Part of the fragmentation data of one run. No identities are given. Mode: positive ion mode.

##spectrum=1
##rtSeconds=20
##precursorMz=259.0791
m/z|intensité
73.030|66
81.033|188
84.045|65
85.030|65
108.054|59
110.976|66
112.991|62
116.989|57
118.086|115
122.059|94
126.067|186
127.039|66
127.088|75
130.051|187
137.070|57
138.091|77
146.975|68
152.109|76
154.087|63
158.995|124
164.078|61
166.087|60
167.119|93
169.044|69
185.047|67
198.111|65
201.007|66
206.082|60
212.128|149
216.123|175
240.126|64
242.097|66
243.142|64
244.118|88
257.123|84
259.078|999

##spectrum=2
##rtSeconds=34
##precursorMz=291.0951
m/z|intensité
109.031|59
111.044|91
127.040|359
129.056|54
136.991|107
138.055|59
146.995|73
150.023|80
159.072|54
164.987|67
165.056|54
170.977|73
173.012|100
182.997|140
201.008|100
219.016|88
289.125|78
291.096|999

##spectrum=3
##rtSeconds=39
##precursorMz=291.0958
m/z|intensité
109.030|88
120.079|46
127.038|999
130.999|104
136.989|57
138.054|48
144.080|45
149.018|49
164.986|270
166.086|49
182.995|225
201.007|61
209.039|43
289.120|58
291.094|641

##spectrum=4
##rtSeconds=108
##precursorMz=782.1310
m/z|intensité
143.073|56
144.081|999
145.086|229
161.108|144
622.024|233
623.040|54

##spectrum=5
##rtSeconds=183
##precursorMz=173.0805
m/z|intensité
79.054|49
80.992|57
84.961|141
90.904|82
90.977|47
97.006|58
99.008|49
104.007|76
115.053|52
122.020|74
143.072|140
144.081|999

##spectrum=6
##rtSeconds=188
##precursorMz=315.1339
m/z|intensité
169.076|323
170.076|48
182.083|72
225.102|999
226.106|212
297.126|47
315.133|606

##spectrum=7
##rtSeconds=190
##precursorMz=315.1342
m/z|intensité
168.068|40
169.075|256
170.081|46
182.083|60
225.102|999
226.106|147
297.123|53
315.134|613

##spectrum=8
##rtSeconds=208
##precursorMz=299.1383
m/z|intensité
108.042|30
122.060|25
146.062|26
164.984|37
168.071|27
169.076|504
170.077|103
176.072|25
182.084|128
183.088|53
184.095|25
187.085|35
191.071|28
201.005|33
207.095|27
209.099|32
211.083|32
229.042|37
237.099|41
255.152|41
283.109|30
297.121|72
299.140|999

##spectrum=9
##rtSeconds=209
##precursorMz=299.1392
m/z|intensité
98.976|21
108.045|42
122.058|31
127.036|26
146.063|32
148.078|22
158.056|24
160.073|26
169.076|640
170.079|92
181.079|44
182.083|149
183.092|70
187.083|20
188.075|44
209.106|34
211.088|30
214.069|27
216.103|19
253.096|38
281.128|21
282.123|22
283.109|24
297.123|40
299.139|999

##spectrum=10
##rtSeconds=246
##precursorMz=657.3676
m/z|intensité
393.140|20
655.250|22
657.366|999

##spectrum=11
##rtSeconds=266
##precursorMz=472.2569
m/z|intensité
133.084|58
216.102|41
272.127|55
469.254|81
472.255|999

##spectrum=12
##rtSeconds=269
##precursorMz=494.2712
m/z|intensité
383.135|55
491.261|122
492.131|62
494.267|999

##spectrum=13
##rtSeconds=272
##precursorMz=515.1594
m/z|intensité
127.037|240
133.085|264
225.105|234
234.041|415
252.059|939
278.069|723
296.079|999
314.090|560
323.149|290
385.044|255
513.277|341

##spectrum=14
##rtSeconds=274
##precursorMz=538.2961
m/z|intensité
241.092|35
461.010|39
538.294|999

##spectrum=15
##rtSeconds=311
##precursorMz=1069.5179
m/z|intensité
135.009|40
1069.519|999

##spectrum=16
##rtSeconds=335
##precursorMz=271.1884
m/z|intensité
80.051|50
84.958|65
91.054|179
93.059|66
95.046|54
103.056|95
107.053|155
117.069|68
121.064|583
122.071|52
133.061|95
165.068|54
200.108|157
271.188|999

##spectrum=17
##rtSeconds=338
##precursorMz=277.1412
m/z|intensité
119.084|55
173.051|56
201.046|999
202.051|137
219.058|327
277.138|104

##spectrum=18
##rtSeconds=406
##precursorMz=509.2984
m/z|intensité
104.105|21
140.068|64
219.111|35
301.116|36
367.163|18
509.298|999

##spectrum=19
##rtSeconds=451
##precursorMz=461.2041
m/z|intensité
124.937|74
335.185|40
337.273|37
459.330|112
461.204|999

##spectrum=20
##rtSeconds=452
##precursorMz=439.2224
m/z|intensité
135.001|34
176.993|424
306.281|161
307.281|32
339.293|35
437.231|32
439.223|999

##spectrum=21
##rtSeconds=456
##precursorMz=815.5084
m/z|intensité
229.151|34
491.379|42
815.512|999

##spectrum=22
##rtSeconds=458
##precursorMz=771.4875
m/z|intensité
461.204|20
771.487|999

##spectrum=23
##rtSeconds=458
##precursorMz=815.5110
m/z|intensité
184.068|44
227.135|22
229.144|22
337.275|81
341.212|23
636.419|26
815.512|999

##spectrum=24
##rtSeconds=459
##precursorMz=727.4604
m/z|intensité
135.002|10
546.351|12
727.461|999

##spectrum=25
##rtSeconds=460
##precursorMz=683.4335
m/z|intensité
683.244|11
683.354|26
683.434|999

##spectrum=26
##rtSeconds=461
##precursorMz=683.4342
m/z|intensité
123.044|14
125.096|14
683.434|999

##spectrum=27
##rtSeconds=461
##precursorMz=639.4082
m/z|intensité
283.265|10
311.300|10
639.407|999

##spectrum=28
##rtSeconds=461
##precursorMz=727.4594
m/z|intensité
314.101|48
727.460|999

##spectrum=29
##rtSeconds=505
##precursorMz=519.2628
m/z|intensité
132.988|59
177.092|48
184.074|118
251.050|94
307.110|85
363.168|71
419.256|42
517.358|39
519.263|999

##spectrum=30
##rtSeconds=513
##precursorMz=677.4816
m/z|intensité
495.411|54
677.482|999

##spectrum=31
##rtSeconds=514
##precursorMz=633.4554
m/z|intensité
135.003|40
283.259|43
437.224|44
633.455|999

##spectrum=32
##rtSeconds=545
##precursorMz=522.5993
m/z|intensité
104.110|45
184.075|62
522.599|999

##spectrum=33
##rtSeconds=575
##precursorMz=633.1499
m/z|intensité
149.047|17
181.085|20
184.890|15
197.085|18
223.062|82
224.068|42
225.059|56
227.041|14
267.000|31
267.119|17
268.005|14
268.993|23
281.050|33
282.050|19
283.055|32
283.266|29
285.011|25
287.007|49
299.064|38
300.064|23
301.058|55
342.015|19
343.014|26
355.069|101
356.072|81
357.069|161
358.070|44
359.025|15
359.069|21
360.034|21
361.029|31
373.101|33
374.095|16
431.086|15
631.455|16
633.149|999

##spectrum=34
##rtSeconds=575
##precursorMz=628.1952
m/z|intensité
73.047|130
91.056|55
137.009|60
149.046|123
167.055|68
207.034|71
223.064|562
224.065|146
225.043|248
226.045|55
267.000|186
267.999|70
268.981|47
281.054|207
282.051|71
285.012|557
286.010|74
287.005|48
297.081|76
298.080|44
299.062|479
300.064|110
301.065|69
341.018|135
355.071|999
356.070|439
357.071|239
358.070|66
359.032|203
360.031|97
371.101|199
372.100|75
429.087|131
430.098|47
625.033|90
625.297|43

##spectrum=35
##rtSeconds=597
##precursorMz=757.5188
m/z|intensité
123.114|47
184.075|300
284.812|57
306.276|40
307.282|47
313.205|40
320.259|64
342.777|53
755.454|56
757.519|999

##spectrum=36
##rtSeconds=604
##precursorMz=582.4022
m/z|intensité
139.076|57
184.888|99
277.139|53
284.816|66
443.307|81
579.602|59
579.668|226
580.594|105
582.404|999

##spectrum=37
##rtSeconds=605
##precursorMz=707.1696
m/z|intensité
91.058|22
149.046|15
167.057|14
184.888|26
223.064|58
224.066|18
225.049|32
267.004|12
268.995|15
281.050|29
282.056|13
284.825|12
285.008|38
286.007|14
299.065|17
300.064|26
301.060|31
341.020|15
343.021|25
345.016|12
355.071|85
356.068|47
357.069|77
358.067|50
359.029|21
359.070|13
360.031|16
361.027|30
362.021|17
372.105|23
373.099|22
429.092|17
430.092|17
431.082|24
705.522|14
707.167|999

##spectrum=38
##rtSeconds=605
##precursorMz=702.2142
m/z|intensité
73.047|89
123.040|42
167.057|99
184.074|43
184.889|47
223.063|692
224.066|148
225.042|247
226.040|44
267.000|136
268.986|72
281.051|190
285.010|381
286.008|78
297.084|232
298.079|47
299.063|585
300.065|129
301.057|71
303.025|41
341.019|240
342.023|84
343.014|51
355.070|999
356.070|422
357.067|284
359.031|458
360.025|126
361.028|63
371.101|267
372.100|99
373.103|86
429.088|329
430.094|98
431.084|59
445.120|40

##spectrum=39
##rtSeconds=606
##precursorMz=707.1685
m/z|intensité
132.985|55
223.061|92
225.062|41
253.102|44
268.997|54
283.033|62
284.821|59
285.010|46
286.018|42
299.063|62
300.063|43
301.060|59
341.026|45
355.070|130
356.070|123
357.066|87
358.069|44
371.157|46
529.438|42
705.471|48
705.509|90
707.169|999

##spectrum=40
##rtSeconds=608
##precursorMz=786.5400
m/z|intensité
184.073|651
184.887|55
185.077|51
284.815|60
603.535|98
604.538|64
605.553|99
606.542|32
786.542|999

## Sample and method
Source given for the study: food metagenome
Acquired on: maXis
Preparation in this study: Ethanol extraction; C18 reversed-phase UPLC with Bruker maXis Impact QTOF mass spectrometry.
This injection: extract: ethanol; material: food; method: C18 RP-UPLC, Bruker maXis Impact QTOF
Title: ONR - Human Diet - QTOF
Keywords: food
Accession: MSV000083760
